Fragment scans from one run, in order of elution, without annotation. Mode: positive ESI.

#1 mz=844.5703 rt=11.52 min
VERY STRONG	595.4796 / 124.0879
STRONG	596.4839 / 125.0846
MEDIUM	597.4836 / 335.2611 / 123.0932
WEAK	662.6219 / 261.2232

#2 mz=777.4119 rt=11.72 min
VERY STRONG	595.4797
STRONG	596.4847
MEDIUM	337.1531 / 335.2614 / 335.1565 / 279.0906 / 261.2260 / 225.0429 / 184.0760
WEAK	189.0067 / 183.0426 / 121.1026

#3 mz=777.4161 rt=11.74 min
VERY STRONG	595.4805
STRONG	596.4857
MEDIUM	335.2630 / 335.1559 / 261.2248 / 225.0450 / 184.0763 / 121.1014
WEAK	337.1523 / 279.0927 / 243.0547 / 183.0418 / 135.1180

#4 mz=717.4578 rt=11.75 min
VERY STRONG	595.4808
MEDIUM	596.4832 / 335.2624 / 261.2253 / 183.0440 / 149.1340 / 135.1196 / 121.1021
WEAK	107.0869

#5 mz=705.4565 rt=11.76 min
VERY STRONG	705.4556 / 579.4470 / 148.9989
STRONG	580.4520
MEDIUM	583.4788 / 576.5133 / 558.4680 / 557.4649 / 465.2427 / 427.2277 / 335.2641 / 167.0098 / 149.1331 / 135.1182 / 121.1041
WEAK	581.4514 / 205.1969

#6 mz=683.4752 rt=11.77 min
VERY STRONG	557.4649
STRONG	558.4667 / 335.2616
MEDIUM	559.4694 / 297.2450 / 261.2263 / 205.2005 / 183.0430 / 135.1183 / 121.1032 / 107.0871 / 93.0714
WEAK	336.2618 / 317.2545 / 95.0852

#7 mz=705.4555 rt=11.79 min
VERY STRONG	705.4567 / 579.4441 / 148.9988
STRONG	583.4797 / 580.4521
MEDIUM	664.4589 / 663.4700 / 607.3990 / 584.4702 / 581.4462 / 576.5109 / 558.4688 / 557.4644 / 551.3351 / 495.2723 / 465.2445 / 427.2280 / 335.2587 / 183.0454 / 167.0092 / 135.1187
WEAK	175.1531

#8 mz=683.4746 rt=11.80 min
VERY STRONG	557.4638
STRONG	558.4686 / 335.2612
MEDIUM	607.3930 / 559.4759 / 551.3298 / 336.2656 / 297.2472 / 261.2239 / 205.1984 / 183.0428 / 135.1192 / 121.1014
WEAK	495.2755 / 149.1342 / 109.1015 / 107.0861

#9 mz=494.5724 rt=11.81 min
VERY STRONG	494.5738
WEAK	491.2647 / 270.3201

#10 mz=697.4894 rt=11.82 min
VERY STRONG	571.4803
STRONG	572.4844
MEDIUM	599.5121 / 573.4890 / 335.2612 / 311.2630 / 261.2254 / 237.2261 / 183.0440 / 149.1347 / 135.1190 / 121.1029 / 95.0874
WEAK	600.5178 / 597.4952 / 574.4952 / 109.1028

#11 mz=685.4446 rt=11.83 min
VERY STRONG	685.4448
MEDIUM	557.4649
WEAK	665.4658 / 609.3978 / 559.4719 / 558.4687 / 553.3436 / 545.4623 / 336.2651 / 335.2614 / 297.2433 / 261.2229 / 223.2074 / 205.1979 / 183.0444 / 155.0116 / 149.1368 / 135.1183 / 121.1002 / 93.0734

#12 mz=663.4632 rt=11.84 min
VERY STRONG	551.3369 / 495.2731
STRONG	607.3997 / 552.3401 / 496.2758 / 439.2100
MEDIUM	663.4630 / 608.4026 / 440.2146 / 383.1456
WEAK	553.3434 / 497.2774

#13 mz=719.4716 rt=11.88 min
VERY STRONG	597.4965
STRONG	595.4797
MEDIUM	719.4709 / 607.3998 / 598.4995 / 596.4839 / 594.4664 / 593.4619 / 571.4818 / 551.3373 / 495.2743 / 337.2789 / 335.2625 / 263.2401 / 261.2253 / 183.0439 / 149.1345 / 148.9986 / 135.1183 / 121.1019 / 95.0868
WEAK	317.2499

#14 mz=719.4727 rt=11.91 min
VERY STRONG	597.4960
MEDIUM	719.4723 / 598.4991 / 596.4824 / 595.4799 / 593.4629 / 337.2773 / 335.2612 / 263.2396 / 261.2244 / 183.0433 / 148.9993 / 135.1184 / 121.1019 / 95.0869
WEAK	621.4908 / 317.2518 / 147.1182

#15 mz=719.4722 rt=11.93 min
VERY STRONG	597.4959
MEDIUM	719.4705 / 598.4991 / 595.4803 / 593.4633 / 337.2773 / 335.2624 / 263.2401 / 261.2254 / 183.0432 / 149.1342 / 148.9988 / 135.1184 / 121.1025 / 95.0870
WEAK	621.4921 / 596.4852

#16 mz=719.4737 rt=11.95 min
VERY STRONG	597.4958
MEDIUM	719.4714 / 598.4984 / 596.4832 / 595.4818 / 337.2785 / 335.2632 / 263.2408 / 261.2248 / 183.0431 / 148.9992 / 135.1184 / 121.1025 / 95.0875
WEAK	593.4601 / 109.1032

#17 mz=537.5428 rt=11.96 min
VERY STRONG	282.2825
STRONG	299.3098
MEDIUM	300.3133 / 283.2866 / 281.2993

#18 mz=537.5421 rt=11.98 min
VERY STRONG	282.2828
MEDIUM	299.3094 / 283.2860 / 281.2981

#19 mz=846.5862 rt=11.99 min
VERY STRONG	597.4966 / 124.0882
STRONG	598.4977 / 125.0841
MEDIUM	599.5022 / 595.4766 / 123.0925
WEAK	843.5282 / 337.2785 / 122.0985

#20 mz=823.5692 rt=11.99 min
VERY STRONG	101.0720
MEDIUM	598.4953 / 597.4983 / 571.4777 / 124.0878 / 98.0719

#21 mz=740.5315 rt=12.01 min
VERY STRONG	619.4760 / 597.4943 / 148.9986
MEDIUM	637.4827 / 620.4784 / 617.4626 / 599.5025 / 598.4957 / 595.4783 / 467.2589 / 465.2422 / 167.0095
WEAK	618.4719 / 613.4858 / 261.2260 / 121.1018

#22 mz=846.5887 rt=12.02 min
VERY STRONG	597.4959 / 124.0884
STRONG	598.4998 / 125.0839
MEDIUM	844.0746 / 843.5181 / 123.0927
WEAK	844.5220 / 599.5043 / 595.4821 / 183.0479

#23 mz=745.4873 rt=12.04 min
VERY STRONG	745.4872 / 619.4772 / 148.9990
STRONG	620.4810 / 597.4958
MEDIUM	621.4866 / 598.4996 / 467.2571 / 465.2443 / 167.0094
WEAK	637.4894

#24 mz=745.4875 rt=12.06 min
VERY STRONG	745.4882 / 619.4778 / 148.9989
STRONG	620.4811 / 597.4962
MEDIUM	621.4835 / 598.5013 / 467.2606 / 465.2428 / 167.0087
WEAK	743.4689 / 637.4860

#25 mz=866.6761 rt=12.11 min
VERY STRONG	866.6807
WEAK	597.4909 / 148.0900 / 147.0800 / 141.0986

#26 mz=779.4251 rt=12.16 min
VERY STRONG	597.4968
STRONG	598.4990
MEDIUM	595.4817 / 337.1721 / 335.1536 / 263.2401 / 261.2226 / 225.0433 / 184.0743
WEAK	337.2816 / 183.0415

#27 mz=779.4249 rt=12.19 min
VERY STRONG	597.4963
STRONG	598.4994
MEDIUM	337.1540 / 335.1540 / 225.0443 / 184.0742 / 183.0435
WEAK	599.5011 / 595.4771 / 337.2808 / 279.0918 / 189.0070

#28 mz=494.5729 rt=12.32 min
VERY STRONG	494.5714
MEDIUM	491.2993

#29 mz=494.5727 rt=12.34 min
VERY STRONG	494.5710
WEAK	492.3155 / 491.3098

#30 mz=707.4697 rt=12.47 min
VERY STRONG	707.4688 / 148.9979
STRONG	581.4613 / 559.4797
MEDIUM	705.4614 / 585.4948 / 583.4625 / 582.4645 / 560.4797 / 467.2622 / 445.2389 / 427.2263 / 337.2797 / 167.0115 / 121.1016
WEAK	468.2594 / 465.2426 / 263.2345 / 135.1198

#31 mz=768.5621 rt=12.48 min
VERY STRONG	597.4935
STRONG	598.4953
MEDIUM	765.5185 / 645.4937 / 599.5005 / 585.4843 / 489.2367 / 487.2279 / 465.2427 / 337.2738 / 335.2582 / 323.2011 / 261.2265 / 183.0398 / 148.9978
WEAK	338.2822 / 325.2184 / 263.2388

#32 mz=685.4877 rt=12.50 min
VERY STRONG	559.4764
STRONG	560.4791
MEDIUM	561.4846 / 337.2750 / 183.0424 / 135.1172 / 121.1024
WEAK	335.2571 / 317.2501 / 299.2578 / 261.2215 / 225.2226 / 109.1040

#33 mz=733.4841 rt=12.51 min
VERY STRONG	733.4857 / 607.4750 / 148.9989
STRONG	608.4785 / 585.4904 / 559.4772
MEDIUM	730.4586 / 611.5129 / 611.4675 / 609.4717 / 607.3951 / 586.4983 / 560.4853 / 547.4789 / 465.2381 / 337.2693 / 183.0381 / 167.0051 / 150.0002 / 149.1348 / 121.1002 / 95.0863

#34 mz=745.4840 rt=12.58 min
VERY STRONG	148.9984
STRONG	745.4849 / 621.4885 / 619.4741
MEDIUM	743.4658 / 622.4923 / 620.4785 / 600.5107 / 599.5082 / 598.4931 / 597.4930 / 574.4964 / 573.4924 / 467.2576 / 465.2416 / 167.0092

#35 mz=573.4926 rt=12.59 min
VERY STRONG	573.4911
MEDIUM	261.2159 / 239.2425 / 237.2226 / 163.1497 / 149.1362 / 147.1184 / 145.0952 / 135.1191 / 133.1015 / 123.1214 / 121.1033 / 109.1015 / 95.0868 / 85.1013 / 81.0697 / 79.0565
WEAK	83.0844

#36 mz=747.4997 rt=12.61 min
VERY STRONG	148.9988
STRONG	747.5010 / 745.4843 / 621.4897 / 619.4763
MEDIUM	622.4960 / 620.4777 / 600.5125 / 599.5101 / 598.4952 / 597.4935 / 574.4963 / 573.4930 / 467.2569 / 167.0091
WEAK	744.4679 / 465.2443 / 263.2401

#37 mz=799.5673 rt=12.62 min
VERY STRONG	101.0719
MEDIUM	599.5099 / 597.4869 / 574.4882 / 573.5013 / 547.4818 / 183.0431 / 125.0856 / 124.0877 / 98.0716
WEAK	74.0605

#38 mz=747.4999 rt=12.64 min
VERY STRONG	747.4995 / 148.9984
STRONG	745.4815 / 621.4896 / 619.4740
MEDIUM	744.4727 / 623.4973 / 622.4958 / 620.4771 / 600.5111 / 599.5062 / 598.4921 / 597.4959 / 574.4970 / 573.4929 / 467.2561 / 263.2380 / 167.0095
WEAK	485.2707

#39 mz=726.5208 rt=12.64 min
VERY STRONG	599.5093
STRONG	600.5123 / 597.4904
MEDIUM	724.4941 / 723.4909 / 601.5164 / 598.4957 / 575.4995 / 337.2761 / 263.2393 / 183.0421 / 148.9981 / 137.1348 / 123.1186 / 95.0870
WEAK	338.2802 / 135.1179 / 121.1022

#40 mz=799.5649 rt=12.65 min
VERY STRONG	101.0723
MEDIUM	599.5179 / 597.4938 / 573.4878 / 547.4760 / 124.0887 / 102.0763
WEAK	574.4896

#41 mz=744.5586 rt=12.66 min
VERY STRONG	148.9983
STRONG	621.4894 / 619.4733 / 599.5074 / 573.4911
MEDIUM	622.4947 / 620.4788 / 600.5137 / 598.4968 / 597.4927 / 574.4951 / 467.2562 / 263.2384 / 167.0078
WEAK	465.2390 / 313.2747 / 183.0409

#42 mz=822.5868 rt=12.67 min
VERY STRONG	573.4922 / 124.0871
STRONG	574.4946 / 125.0848
MEDIUM	575.4974 / 123.0930 / 101.0727
WEAK	599.5090 / 239.2373 / 183.0436

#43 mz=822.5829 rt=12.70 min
VERY STRONG	573.4952 / 124.0876
MEDIUM	575.5040 / 574.4921 / 183.0424 / 125.0839 / 123.0924 / 101.0732

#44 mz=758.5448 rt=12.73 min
VERY STRONG	573.4915
STRONG	574.4972
MEDIUM	756.4553 / 755.4670 / 635.4196 / 575.5001 / 335.1545 / 313.2769 / 225.0415 / 183.0396
WEAK	756.5060 / 279.0905 / 239.2379

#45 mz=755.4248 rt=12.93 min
VERY STRONG	573.4896
STRONG	574.4931
MEDIUM	337.1474 / 335.2615 / 335.1511 / 261.2211 / 239.2391 / 225.0464 / 189.0065 / 183.0389

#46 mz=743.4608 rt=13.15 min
VERY STRONG	743.4623
STRONG	621.4865 / 599.5045 / 148.9974
MEDIUM	622.4913 / 619.4687 / 617.4564 / 600.5079 / 597.4925 / 487.2234 / 467.2534 / 465.2372 / 306.2786 / 301.2120
WEAK	741.4424 / 620.4766 / 598.4919 / 466.2427 / 443.2551 / 323.1962 / 170.9787 / 167.0074

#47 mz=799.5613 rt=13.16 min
VERY STRONG	101.0712
MEDIUM	744.4636 / 743.4611 / 715.4328 / 620.4756 / 619.4690 / 598.4977 / 597.4893 / 146.9809

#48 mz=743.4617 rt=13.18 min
VERY STRONG	743.4619 / 599.5046
STRONG	621.4873 / 600.5078 / 306.2791 / 148.9971
MEDIUM	622.4885 / 620.4702 / 619.4697 / 617.4558 / 601.5085 / 598.4906 / 597.4874 / 487.2203 / 467.2519 / 465.2414 / 337.2741 / 323.1967 / 307.2820 / 301.2101 / 263.2353 / 167.0067

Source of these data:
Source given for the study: food metagenome
Mass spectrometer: maXis
Method: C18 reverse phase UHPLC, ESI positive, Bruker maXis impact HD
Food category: food_source_plant
Extract: ethanol-water (19:1)
Setting: solid material, frozen
Material: Kohlrabi_raw
Dataset: GFOP - Food - Beverage - Data set 1
